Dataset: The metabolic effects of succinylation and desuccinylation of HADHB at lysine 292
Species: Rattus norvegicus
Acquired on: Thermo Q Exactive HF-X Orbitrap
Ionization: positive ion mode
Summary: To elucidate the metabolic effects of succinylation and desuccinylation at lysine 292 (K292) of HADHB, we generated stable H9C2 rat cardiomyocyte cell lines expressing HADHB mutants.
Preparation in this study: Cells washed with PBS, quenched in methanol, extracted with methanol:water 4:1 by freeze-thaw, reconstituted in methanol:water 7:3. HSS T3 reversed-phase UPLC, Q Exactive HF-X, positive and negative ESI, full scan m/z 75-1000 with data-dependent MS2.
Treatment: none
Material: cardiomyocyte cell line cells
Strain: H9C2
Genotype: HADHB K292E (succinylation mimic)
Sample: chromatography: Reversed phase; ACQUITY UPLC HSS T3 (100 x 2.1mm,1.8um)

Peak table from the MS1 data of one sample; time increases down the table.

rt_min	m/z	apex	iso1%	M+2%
3.22	180.1020	2.0e6	-	-
3.22	351.2031	1.4e6	-	-
3.22	473.8454	1.4e6	-	-
3.22	819.9206	1.3e6	-	-
3.22	344.4099	1.2e6	-	-
3.22	398.7092	1.2e6	-	-
3.22	500.2708	1.2e6	-	-
3.22	560.9781	1.0e6	90	-
3.23	450.5937	5.6e6	63	-
3.23	891.7829	2.1e6	-	-
3.23	478.2665	1.4e6	-	-
3.23	675.3885	1.4e6	81	-
3.23	445.9071	1.1e6	-	-
3.24	268.6488	2.4e6	-	-
3.24	430.2601	1.5e6	-	-
3.24	295.8958	1.5e6	-	-
3.24	866.4040	1.3e6	-	-
3.24	103.0589	9.3e5	-	-
3.25	579.3076	3.4e6	66	-
3.25	338.9488	3.2e6	-	-
3.25	414.0420	2.5e6	-	-
3.25	481.2117	2.3e6	-	-
3.25	891.4960	2.1e6	-	-
3.25	335.1266	1.8e6	-	-
3.25	344.2101	1.8e6	-	-
3.25	507.2848	1.6e6	-	-
3.25	518.9454	1.3e6	84	-
3.25	521.7547	1.1e6	-	-
3.25	565.3093	1.1e6	-	-
3.25	891.3512	9.2e5	-	-
3.25	588.8003	9.0e5	104	-
3.25	357.1090	8.8e5	-	-
3.27	241.1101	5.8e6	22	-
3.27	595.2942	3.9e6	78	-
3.27	430.0107	1.9e6	-	-
3.27	344.0090	1.5e6	-	-
3.27	724.3662	1.1e6	-	-
3.27	414.4413	9.7e5	-	-
3.27	892.0663	9.7e5	-	-
3.27	506.9425	9.1e5	-	-
3.28	471.9306	3.7e6	86	-
3.28	116.1075	2.8e6	-	-
3.28	440.6819	2.8e6	-	-
3.28	413.8399	2.0e6	-	-
3.28	429.7611	1.7e6	-	-
3.28	506.0179	1.6e6	-	-
3.28	556.3058	1.5e6	-	-
3.28	503.2994	1.2e6	111	-
3.28	536.5347	1.1e6	-	-
3.28	620.9411	1.0e6	-	-
3.29	481.2620	8.0e6	22	-
3.29	459.2809	6.8e6	25	-
3.29	576.0506	6.2e6	-	-
3.29	555.8070	5.3e6	-	-
3.29	575.7983	5.1e6	78	-
3.29	880.3571	4.0e6	45	-
3.29	497.2376	2.7e6	-	-
3.29	120.0560	2.5e6	-	-
3.29	560.2920	1.9e6	64	-
3.29	212.1180	1.6e6	-	-
3.29	574.9842	1.2e6	-	-
3.29	505.7679	1.1e6	-	-
3.29	480.2595	9.9e5	-	-
3.31	495.6062	8.5e6	79	-
3.31	555.5539	5.0e6	73	-
3.31	577.3156	4.5e6	75	-
3.31	197.0792	1.4e6	-	-
3.31	742.9030	1.2e6	126	-
3.31	525.1103	8.8e5	-	-
3.32	528.7996	6.5e6	70	-
3.32	476.5990	1.9e6	90	-
3.32	578.0682	1.7e6	-	-
3.32	484.3144	1.6e6	-	-
3.32	478.5927	1.5e6	69	-
3.32	471.2423	1.4e6	-	-
3.32	706.3662	1.2e6	-	-
3.32	342.2384	1.0e6	-	-
3.32	390.9827	1.0e6	-	-
3.32	359.6977	1.0e6	-	-
3.32	611.8239	9.9e5	-	-
3.33	313.0259	5.2e6	-	-
3.33	577.5602	5.0e6	-	-
3.33	446.6561	3.2e6	-	-
3.33	601.9716	2.7e6	136	-
3.33	359.4486	1.9e6	-	-
3.33	514.7886	1.6e6	-	-
3.33	576.5479	1.6e6	-	-
3.33	613.8185	1.4e6	-	-
3.33	320.8685	1.2e6	-	-
3.33	268.3087	1.2e6	-	-
3.33	565.9538	1.1e6	-	-
3.33	564.0491	9.5e5	-	-
3.33	575.3170	9.0e5	-	-
3.34	391.7202	1.0e7	54	-
3.34	446.4538	3.8e6	-	-
3.34	446.2581	2.8e6	-	-
3.34	463.2582	1.4e6	-	-
3.34	368.5468	1.1e6	-	-
3.34	565.6634	1.0e6	-	-
3.34	585.6611	9.9e5	-	-
